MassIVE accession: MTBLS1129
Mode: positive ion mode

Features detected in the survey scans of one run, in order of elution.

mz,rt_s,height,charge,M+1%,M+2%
726.552,398,6.4e3,-,-,-
525.820,398,5.7e3,-,-,-
781.547,398,5.6e3,-,-,-
293.663,398,3.0e4,2,31,-
528.344,398,2.2e4,1,18,-
507.361,398,1.8e4,-,-,-
494.322,398,1.1e4,-,-,-
309.278,398,6.0e3,-,-,-
281.628,398,5.8e3,2,46,-
468.527,399,1.2e4,-,-,-
581.365,399,8.6e3,-,-,-
450.295,399,2.1e4,1,19,-
463.212,399,9.2e3,-,-,-
253.629,399,1.8e4,2,25,-
490.289,399,1.8e4,-,-,-
399.772,399,7.3e3,-,-,-
736.484,400,8.1e3,-,-,-
316.632,400,6.3e3,2,32,-
510.585,400,3.3e4,1,6,-
97.990,400,2.1e4,-,-,-
594.304,400,1.4e4,-,-,-
625.387,400,5.9e3,1,36,-
275.664,400,5.7e3,-,-,-
492.343,401,6.3e3,-,-,-
473.262,401,1.1e4,-,-,-
617.315,401,6.7e3,-,-,-
506.812,401,7.6e3,-,-,-
692.457,402,7.3e3,1,42,-
350.325,402,2.9e4,1,20,-
349.293,402,1.1e4,-,-,-
722.502,402,7.8e3,1,53,-
467.329,402,3.5e4,-,-,-
305.267,402,2.9e4,1,18,-
371.272,402,2.2e4,1,24,-
151.095,402,8.4e3,-,-,-
448.316,402,5.8e3,-,-,-
484.284,403,1.0e4,-,-,-
465.537,403,3.1e4,-,-,-
441.208,403,1.9e4,-,-,-
228.233,403,1.8e4,-,-,-
965.569,403,1.4e4,1,49,23
465.925,403,9.2e3,-,-,-
244.651,403,5.8e3,-,-,-
292.300,403,4.3e4,1,19,-
426.356,403,2.3e4,-,-,-
228.229,403,1.7e4,-,-,-
520.233,403,1.4e4,1,44,53
475.298,403,1.3e4,1,34,-
447.220,403,1.2e4,-,-,-
565.255,403,1.2e4,-,-,-
477.288,403,1.1e4,2,65,-
678.476,403,1.1e4,1,33,-
390.275,403,8.1e3,-,-,-
502.760,403,7.7e3,-,-,-
806.563,403,7.1e3,-,-,-
530.358,404,4.5e4,-,-,-
245.635,404,2.2e4,-,-,-
475.292,404,1.1e4,-,-,-
804.545,404,6.8e3,1,40,-
280.300,404,6.3e3,-,-,-
725.554,404,2.9e4,1,36,15
474.294,404,2.2e4,-,-,-
245.631,404,2.1e4,-,-,-
452.530,404,1.9e4,-,-,-
780.547,404,1.7e4,1,41,-
490.260,404,9.2e3,-,-,-
867.543,404,7.7e3,-,-,-
648.432,404,6.2e3,1,40,-
528.342,404,1.7e4,1,21,-
293.610,404,8.9e3,-,-,-
808.581,404,2.0e4,-,-,-
494.355,404,1.4e4,1,25,-
634.449,404,1.4e4,1,35,9
272.656,405,6.8e3,-,-,-
590.425,406,1.8e4,1,31,-
546.398,407,1.7e4,1,30,-
558.350,407,6.5e3,-,-,-
494.325,407,1.2e4,1,20,-
512.304,407,1.1e4,1,22,-
349.273,407,8.6e3,-,-,-
123.039,408,8.0e3,-,-,-
184.002,408,6.7e3,-,-,-
264.640,408,5.9e3,-,-,-
551.355,408,5.6e3,1,29,-
502.372,408,1.1e4,1,27,-
167.012,408,7.5e3,-,-,-
485.232,408,5.8e3,-,-,-
536.370,408,3.2e4,-,-,-
81.520,408,1.9e4,-,-,-
142.976,408,1.8e4,-,-,-
110.008,408,1.2e4,1,16,17
507.328,408,8.7e3,-,-,-
472.396,408,6.5e3,-,-,-
61.007,408,6.4e3,-,-,-
463.302,409,9.0e3,-,-,-
644.373,409,7.9e3,1,30,-
143.995,409,1.1e4,-,-,-
360.362,409,9.5e3,-,-,-
112.977,409,7.3e3,-,-,-
419.275,410,7.5e3,1,26,-
375.248,410,6.2e3,-,-,-
128.018,410,5.8e3,-,-,-
450.354,410,2.0e4,-,-,-
428.584,410,1.6e4,-,-,-
280.297,410,8.0e3,-,-,-
245.631,410,3.2e4,2,26,-
474.296,411,4.3e4,1,21,-
452.530,411,3.2e4,1,5,-
447.219,411,1.6e4,1,22,-
125.084,411,7.0e3,-,-,-
574.387,411,8.6e3,1,38,-
262.120,411,7.0e3,-,-,-
494.356,412,1.2e4,1,20,-
440.373,412,8.8e3,-,-,-
449.277,412,3.0e4,-,-,-
523.234,412,9.8e3,-,-,-
262.123,412,7.0e3,-,-,-
520.275,413,1.9e4,1,21,-
313.273,413,1.6e4,-,-,-
477.226,413,1.4e4,-,-,-
507.267,413,1.3e4,-,-,-
482.546,413,9.7e3,-,-,-
480.306,413,8.0e3,-,-,-
261.137,413,9.8e3,-,-,-
631.326,414,6.1e3,1,33,-
490.330,414,3.1e4,1,21,6
562.325,414,9.9e3,1,30,-
282.673,414,6.4e3,2,46,-
487.280,414,6.0e3,-,-,-
524.602,414,2.8e4,-,-,-
608.323,414,1.7e4,1,34,9
184.073,414,1.4e4,-,-,-
240.099,414,6.8e3,-,-,-
323.640,414,6.6e3,2,37,-
290.670,414,5.6e3,2,30,-
312.362,415,5.9e3,-,-,-
125.081,415,6.9e3,-,-,-
217.104,415,5.7e3,-,-,-
625.392,415,6.2e3,-,-,-
115.963,415,8.7e3,-,-,-
400.376,415,6.7e3,-,-,-
234.040,415,5.6e3,-,-,-
614.366,416,6.6e3,-,-,-
125.083,416,7.8e3,-,-,-
215.093,416,6.3e3,-,-,-
478.327,417,2.4e4,1,24,-
405.262,417,1.8e4,1,27,-
371.264,417,1.1e4,2,46,-
225.911,417,1.0e4,-,-,-
158.026,418,2.6e4,1,8,-
399.770,418,1.3e4,1,18,-
217.101,418,6.6e3,-,-,-
309.203,418,1.9e4,1,16,-
533.386,418,8.7e3,-,-,-
480.403,418,8.3e3,1,26,-
431.251,418,5.6e3,-,-,-
548.295,419,5.9e3,1,28,-
508.333,419,8.7e3,-,-,-
508.342,419,9.8e3,-,-,-
367.319,419,6.4e3,1,28,-
285.241,420,1.3e4,-,-,-
441.190,420,7.0e3,1,25,-
644.493,420,6.3e3,-,-,-
808.581,420,3.6e4,1,43,-
780.547,420,2.7e4,1,44,-
572.368,420,2.1e4,1,25,-
628.380,420,1.7e4,1,28,-
804.549,420,1.5e4,1,42,-
448.289,420,1.3e4,-,-,-
806.564,420,1.3e4,1,36,-
798.539,420,6.3e3,-,-,-
302.613,420,6.0e3,-,-,-
403.232,420,5.9e3,-,-,-
411.761,420,5.8e3,2,39,-
518.252,420,1.7e4,1,22,-
867.543,420,1.2e4,1,51,-
529.256,420,7.6e3,2,49,-
588.255,420,7.4e3,-,-,-
583.267,420,7.3e3,1,32,-
411.766,420,6.8e3,2,33,-
338.342,421,1.5e4,-,-,-
538.244,421,3.2e4,1,25,38
269.643,421,2.8e4,-,-,-
550.384,421,2.8e4,1,25,-
421.270,421,2.7e4,-,-,-
566.275,421,2.0e4,1,30,-
500.243,421,1.3e4,-,-,-
940.529,421,8.3e3,-,-,-
512.285,421,6.7e3,2,75,-
958.535,421,5.8e3,1,43,-
493.310,421,3.9e4,1,22,-
504.533,421,3.3e4,-,-,-
464.531,421,2.7e4,-,-,-
502.295,421,1.8e4,2,32,-
273.163,421,1.8e4,-,-,-
985.609,421,1.7e4,1,53,-
493.807,421,1.1e4,2,76,-
520.772,421,9.3e3,-,-,-
252.649,421,8.1e3,1,23,-
271.980,421,6.2e3,-,-,-
